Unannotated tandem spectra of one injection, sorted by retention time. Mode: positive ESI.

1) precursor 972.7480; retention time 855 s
strong (>30%): 954.839
medium (5-30%): 953.878 955.802

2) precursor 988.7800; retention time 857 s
strong (>30%): 698.748 699.716
medium (5-30%): 970.225 971.014

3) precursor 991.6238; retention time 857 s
strong (>30%): 513.375 642.526 789.579 902.677 920.780 963.812 973.860
medium (5-30%): 283.137 311.144 424.271 479.505 497.441 660.574 699.665 700.697 807.667 920.140 972.890

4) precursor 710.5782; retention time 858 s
strong (>30%): 692.725
medium (5-30%): 674.720 691.974 693.680

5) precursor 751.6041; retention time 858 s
strong (>30%): 733.633
medium (5-30%): 693.528 706.579 715.554 732.724 734.552
weak (<5%): 485.345 589.480 625.531 683.392 691.856 697.460 705.706 707.539 709.567 716.540 719.564 723.575

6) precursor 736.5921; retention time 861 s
strong (>30%): 380.316 690.472
medium (5-30%): 116.070 184.074 381.319 439.389 440.392 474.378 498.379 634.407 689.468 717.544 718.539
weak (<5%): 164.092 166.073 265.253 663.455 718.632

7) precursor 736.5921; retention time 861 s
strong (>30%): 690.591 717.656 718.658
medium (5-30%): 380.322 381.343 439.449 680.576 689.595 700.684 719.689
weak (<5%): 440.442 474.432 498.463 677.845 678.634 691.692 699.765 701.747

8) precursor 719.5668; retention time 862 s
strong (>30%): 606.468
medium (5-30%): 245.132 358.246 475.409 588.483 701.623
weak (<5%): 227.089 493.361 578.548 691.548

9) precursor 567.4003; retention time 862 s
strong (>30%): 363.264 427.356 499.400 548.552 549.477
medium (5-30%): 261.181 273.198 295.152 301.096 307.115 373.252 431.279 441.372 481.473 483.371 498.546 511.398 531.510

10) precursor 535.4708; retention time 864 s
strong (>30%): 467.355 517.471
medium (5-30%): 237.171 299.249 341.201 343.182 399.297 411.254 465.340 466.739 479.316
weak (<5%): 219.146 277.127 285.208 293.248 409.332 499.520 516.482

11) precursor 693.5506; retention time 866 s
strong (>30%): 580.498
medium (5-30%): 245.183 358.276 449.427 562.530 675.647
weak (<5%): 227.123 231.178 344.369 463.442 467.436 665.757 674.713

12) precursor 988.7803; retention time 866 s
strong (>30%): 988.777
weak (<5%): 143.070 698.520 699.525

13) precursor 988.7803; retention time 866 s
strong (>30%): 698.639 699.675 970.857
medium (5-30%): 686.679 952.850 969.838 971.783

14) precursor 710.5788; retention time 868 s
strong (>30%): 692.703
medium (5-30%): 674.714 691.866
weak (<5%): 516.592 693.605

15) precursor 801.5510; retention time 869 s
strong (>30%): 783.797
medium (5-30%): 184.041 219.170 456.460 562.556 563.572 733.612 765.755 782.965 784.704
weak (<5%): 457.449 474.391 544.616 545.535 741.528 755.784 757.574 769.814

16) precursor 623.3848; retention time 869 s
strong (>30%): 455.198 511.260
medium (5-30%): 399.135 567.323

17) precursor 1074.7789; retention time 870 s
strong (>30%): 654.638
medium (5-30%): 622.635 750.708 786.672 942.841 1038.855 1042.859 1056.883
weak (<5%): 718.806 732.770 768.779 928.793 970.855 984.887

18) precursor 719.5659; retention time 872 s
strong (>30%): 606.526
medium (5-30%): 245.163 358.281 475.440 588.518 700.679 701.630
weak (<5%): 227.168 493.401 578.591 683.655 691.644 702.613

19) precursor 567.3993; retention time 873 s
strong (>30%): 427.320 499.387 511.329 548.484 549.454
medium (5-30%): 295.109 362.225 363.214 426.337 443.359 481.350 498.456 510.511 531.555
weak (<5%): 307.128 441.267 483.416 550.367

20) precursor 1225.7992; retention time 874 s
strong (>30%): 826.531 950.775 1097.741 1208.047
medium (5-30%): 276.248 400.308 536.486 690.655 713.476 837.669 949.904 1189.856 1193.726 1207.085
weak (<5%): 827.618 871.829 943.507 1182.159

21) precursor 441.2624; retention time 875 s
strong (>30%): 423.405
medium (5-30%): 203.149 239.125 265.092 291.086 315.155 349.288 357.234 385.181 405.384 409.422 422.721 424.376
weak (<5%): 237.118 317.221 331.263 381.425 395.393

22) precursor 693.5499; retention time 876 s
strong (>30%): 421.378 449.373
medium (5-30%): 132.101 199.180 227.175 245.186 336.288 435.394 463.388 675.576
weak (<5%): 95.085 109.101 115.086 150.077 231.170 282.278 354.299 674.564

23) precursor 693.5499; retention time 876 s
strong (>30%): 580.464 675.636
medium (5-30%): 245.152 358.259 449.414 562.544 594.618 674.703
weak (<5%): 227.124 231.162 463.464 467.310 581.279 637.501 647.635 657.624 665.612 676.615

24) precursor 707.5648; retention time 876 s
strong (>30%): 199.180 435.394 463.388
medium (5-30%): 132.102 227.175 245.186 350.305 368.315 481.399
weak (<5%): 95.085 109.101 155.118 164.092 200.164 480.417 548.480 689.591

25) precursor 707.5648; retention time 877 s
strong (>30%): 594.579
medium (5-30%): 245.188 358.282 463.451 576.597 593.974 688.679 689.648
weak (<5%): 227.194 481.416 566.459 595.185 639.443 671.628 679.613

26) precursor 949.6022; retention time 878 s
strong (>30%): 670.298 671.307 949.601
medium (5-30%): 132.102 525.249 597.270 598.278 627.317 639.281 875.566
weak (<5%): 553.280 611.286 625.300 626.309 905.613

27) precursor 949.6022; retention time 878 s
strong (>30%): 671.395
medium (5-30%): 670.448 875.744 931.816
weak (<5%): 597.378 672.339 905.757 931.095

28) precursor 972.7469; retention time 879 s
strong (>30%): 954.101 954.935
medium (5-30%): 936.931

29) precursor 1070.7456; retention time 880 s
strong (>30%): 479.384 564.472 643.378 1070.737
medium (5-30%): 173.129 201.123 296.196 314.207 330.181 382.368 397.245 410.362 461.277 497.394 512.288 526.303 592.467 625.369

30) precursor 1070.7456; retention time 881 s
strong (>30%): 643.486 661.508
medium (5-30%): 905.822 1052.834
weak (<5%): 592.486 625.483 647.532 679.482 887.775 895.895

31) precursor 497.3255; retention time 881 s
strong (>30%): 441.276
medium (5-30%): 293.097 479.422
weak (<5%): 373.282 409.331 423.304 427.451

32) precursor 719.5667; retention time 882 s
strong (>30%): 606.501
medium (5-30%): 245.159 358.280 475.451 588.487 700.658 701.630
weak (<5%): 227.123 447.456 493.514 578.647 683.659 691.682

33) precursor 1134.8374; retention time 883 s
strong (>30%): 1135.054
medium (5-30%): 1134.417

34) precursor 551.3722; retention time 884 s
strong (>30%): 425.301 483.396 495.353 533.469
medium (5-30%): 347.154 415.309 427.302 463.315 482.510 515.515 532.498
weak (<5%): 221.111 291.211 349.276 361.343 465.381 479.424 481.413

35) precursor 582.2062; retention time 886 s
strong (>30%): 237.081 533.237
medium (5-30%): 371.147 532.582
weak (<5%): 311.123 563.566 564.585

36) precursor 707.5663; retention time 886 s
strong (>30%): 594.480
medium (5-30%): 245.129 358.277 463.433 576.502 689.637
weak (<5%): 227.220 481.459 679.651

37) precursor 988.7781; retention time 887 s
strong (>30%): 988.776
weak (<5%): 111.044 115.075 143.070

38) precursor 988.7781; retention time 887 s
strong (>30%): 970.885

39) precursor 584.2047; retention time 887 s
strong (>30%): 237.079 238.079 239.076
medium (5-30%): 311.097 313.095
weak (<5%): 312.098

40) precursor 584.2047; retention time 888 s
strong (>30%): 535.170
medium (5-30%): 237.026 238.008 238.991 534.233
weak (<5%): 313.125 373.066 565.497 566.525

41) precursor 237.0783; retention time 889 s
strong (>30%): 194.975 219.201
medium (5-30%): 73.081 104.077 135.005 147.120 159.045 163.112 176.098 191.219 193.123 201.184 209.130 224.048
weak (<5%): 81.068 97.133 109.082 151.118

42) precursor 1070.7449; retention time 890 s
strong (>30%): 479.383 564.472 643.381 1011.650 1070.735
medium (5-30%): 173.128 183.113 201.123 296.197 330.181 382.367 410.364 530.298 546.463 592.467 615.390 625.370 661.392

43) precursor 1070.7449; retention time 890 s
strong (>30%): 643.455 661.470 1052.924
medium (5-30%): 592.398 625.501 629.504 647.445 905.826 1011.874
weak (<5%): 578.468 662.120 887.730 1034.964

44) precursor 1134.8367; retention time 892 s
strong (>30%): 1116.892

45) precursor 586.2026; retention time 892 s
strong (>30%): 237.079 238.079 239.076
medium (5-30%): 240.077 241.072 313.096
weak (<5%): 163.060 314.095 315.093

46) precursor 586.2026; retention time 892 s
strong (>30%): 537.243
medium (5-30%): 237.051 238.075 239.086 536.443 567.544 568.565
weak (<5%): 240.151 241.138 373.205 375.217 535.546

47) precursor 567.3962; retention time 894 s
strong (>30%): 363.191 427.302 499.359 511.389 548.546 549.484
medium (5-30%): 295.109 307.120 362.255 425.218 426.329 443.294 481.359 483.419 497.375 498.405 510.462 531.480

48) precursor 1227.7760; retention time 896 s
strong (>30%): 826.631 952.841 1099.779
medium (5-30%): 536.389 713.541 839.704 861.612 952.241 1099.074 1209.878
weak (<5%): 515.488 692.518 698.491 825.946 838.990 913.954 1071.748 1195.840

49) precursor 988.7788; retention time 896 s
strong (>30%): 988.777
weak (<5%): 111.044 143.070

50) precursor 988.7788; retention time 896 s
strong (>30%): 970.915

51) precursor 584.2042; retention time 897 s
strong (>30%): 535.246
medium (5-30%): 237.083 238.079 239.063 373.130 534.559 566.526
weak (<5%): 311.179 372.244 565.591

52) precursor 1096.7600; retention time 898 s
strong (>30%): 1096.747
medium (5-30%): 99.898 368.399 477.710 513.226 527.170 572.475 590.481 625.379 643.381 650.648 808.277 931.891 967.123 999.380

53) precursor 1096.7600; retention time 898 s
strong (>30%): 643.420 661.460
medium (5-30%): 592.409 625.517 1078.873
weak (<5%): 629.588 647.495 662.224 913.913 931.754 1038.893

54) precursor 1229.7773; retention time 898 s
strong (>30%): 827.745 954.811 1100.868 1101.900 1211.897
medium (5-30%): 537.484 553.518 694.612 714.618 826.886 828.745 839.927 840.921 841.802 863.588 953.017 953.733 1193.777

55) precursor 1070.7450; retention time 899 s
strong (>30%): 629.446 647.435 1052.945
medium (5-30%): 611.412 905.782
weak (<5%): 578.381 643.512 661.450 665.628 887.828 923.806 1034.874 1052.263 1053.754

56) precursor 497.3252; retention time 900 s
strong (>30%): 441.260
medium (5-30%): 203.114 239.023 293.083 405.480 479.410
weak (<5%): 373.206 385.201 423.326 427.369 480.397

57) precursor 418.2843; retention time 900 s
strong (>30%): 153.015 193.041 389.384 390.372 399.392 400.381 401.441
medium (5-30%): 151.139 154.088 167.027 179.152 194.063 207.046 208.101 221.137 319.259 376.427 402.321

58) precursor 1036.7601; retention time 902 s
strong (>30%): 609.458 627.478 1018.884
medium (5-30%): 905.803
weak (<5%): 496.464 558.436 591.408 645.467 887.777

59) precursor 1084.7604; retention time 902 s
strong (>30%): 643.487 661.408 675.549 1066.832
medium (5-30%): 657.420 671.485 689.449 919.846
weak (<5%): 592.546 629.550 647.416 806.620 937.826 1016.763 1038.963 1040.806 1048.734 1052.965

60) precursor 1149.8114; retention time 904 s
strong (>30%): 1117.945 1131.955
medium (5-30%): 655.102 661.563 678.463 797.464 798.579 807.857 851.608 864.700 891.001 992.306 1000.112 1035.610 1063.828 1081.798 1106.020 1113.923

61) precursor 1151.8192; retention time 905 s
strong (>30%): 1115.931 1133.997
medium (5-30%): 668.607 716.587 806.681 866.958 872.832 874.646 880.878 883.443 934.858 1035.846 1049.742 1065.606 1090.263 1108.078 1116.830 1119.755

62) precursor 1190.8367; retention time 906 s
strong (>30%): 680.643 1173.002
medium (5-30%): 472.515 632.608 648.507 662.713 704.606 736.887 758.665 764.580 790.628 1114.910 1121.642 1122.947 1147.063 1154.903 1159.049 1172.143

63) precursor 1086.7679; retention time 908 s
strong (>30%): 661.503 662.431 663.468 1068.844
medium (5-30%): 643.528 644.537 645.465 676.515 1051.039
weak (<5%): 658.522 677.742 920.840 960.117 998.790 1018.828 1036.776 1038.943 1069.652

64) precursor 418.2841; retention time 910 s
strong (>30%): 153.048 399.342 400.355 401.310 402.200
medium (5-30%): 132.142 151.083 154.085 193.106 206.994 285.191 362.288 376.324 382.417 385.391 386.274 389.433 390.369

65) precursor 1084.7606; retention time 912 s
strong (>30%): 661.471
medium (5-30%): 643.479 1067.029
weak (<5%): 919.854

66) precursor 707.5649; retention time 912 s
strong (>30%): 435.394 463.389
medium (5-30%): 132.102 199.180 227.175 245.186 350.304 689.508
weak (<5%): 95.085 109.101 135.116 150.077 155.118 164.093 184.073 200.164 368.315 481.399

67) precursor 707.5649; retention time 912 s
strong (>30%): 594.512 689.617
medium (5-30%): 245.152 358.267 463.416 576.567 688.687
weak (<5%): 227.145 481.362 566.448 595.190 639.446 651.479 671.639 679.604 690.413

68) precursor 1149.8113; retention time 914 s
strong (>30%): 1114.043 1132.000
medium (5-30%): 307.036 370.141 415.362 557.749 567.495 627.639 630.620 721.562 864.853 913.748 999.959 1079.546 1082.013 1090.741 1105.474 1106.186

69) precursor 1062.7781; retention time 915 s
strong (>30%): 201.124 296.196 314.206 397.243 408.382 505.400 590.486 591.386 609.396 618.483 627.409
medium (5-30%): 173.127 427.288 436.378 478.303 496.315 523.406 572.480

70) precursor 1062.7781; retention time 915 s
strong (>30%): 609.450 627.456 1044.854
medium (5-30%): 591.411 931.815
weak (<5%): 478.382 558.455 645.536 913.800

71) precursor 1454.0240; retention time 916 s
strong (>30%): 1277.204 1278.201
medium (5-30%): 1279.215

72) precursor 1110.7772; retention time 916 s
strong (>30%): 661.501 1092.900
medium (5-30%): 627.563 643.501 675.614 1053.092
weak (<5%): 628.561 689.526 974.540 1052.064 1067.095 1074.907 1079.051 1082.975

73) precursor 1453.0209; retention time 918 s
strong (>30%): 1277.155 1278.149
weak (<5%): 1435.296

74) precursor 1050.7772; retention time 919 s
strong (>30%): 627.479
medium (5-30%): 609.490 1032.802
weak (<5%): 850.820 901.839 919.828 1024.402

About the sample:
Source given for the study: soil microbial community
Instrument: LTQ Orbitrap Velos Pro
Study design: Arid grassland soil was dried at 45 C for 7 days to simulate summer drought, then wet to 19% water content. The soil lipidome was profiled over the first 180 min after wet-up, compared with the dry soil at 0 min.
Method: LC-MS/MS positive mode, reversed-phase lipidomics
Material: arid grassland soil
Treatment: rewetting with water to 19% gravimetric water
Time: 10 min after wet-up
Title: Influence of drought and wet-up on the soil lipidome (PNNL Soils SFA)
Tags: soil lipidomics, drought, wet-up
